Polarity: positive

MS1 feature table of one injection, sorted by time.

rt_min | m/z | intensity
17.85 | 510.717 | 1.3e1
17.86 | 255.916 | 2.0e1
17.87 | 239.896 | 5.8e1
17.88 | 313.819 | 6.0e1
17.88 | 353.834 | 3.6e1
17.88 | 354.844 | 3.4e1
17.88 | 160.968 | 2.1e1
17.88 | 430.741 | 1.4e1
17.89 | 174.960 | 6.0e1
17.89 | 133.935 | 4.3e1
17.89 | 293.866 | 4.1e1
17.89 | 212.891 | 2.6e1
17.89 | 139.470 | 1.4e1
17.89 | 138.972 | 1.4e1
17.89 | 133.930 | 3.5e1
17.90 | 434.717 | 1.8e1
17.92 | 131.972 | 1.9e1
17.92 | 176.974 | 1.8e1
17.93 | 169.982 | 6.0e1
17.93 | 139.993 | 2.4e1
17.93 | 375.793 | 1.4e1
17.94 | 494.819 | 3.8e1
17.94 | 130.014 | 1.9e1
17.94 | 291.867 | 1.8e1
17.94 | 178.994 | 1.3e1
17.94 | 275.896 | 5.6e1
17.94 | 156.975 | 5.3e1
17.94 | 262.865 | 3.1e1
17.95 | 408.791 | 5.8e1
17.95 | 304.899 | 5.4e1
17.95 | 137.992 | 2.2e1
17.95 | 146.982 | 2.1e1
17.95 | 111.520 | 1.6e1
17.96 | 271.895 | 2.0e1
17.96 | 109.022 | 1.9e1
17.96 | 102.016 | 1.7e1
17.96 | 124.966 | 1.5e1
17.96 | 136.465 | 1.3e1
17.96 | 273.896 | 1.2e1
17.97 | 139.968 | 6.4e1
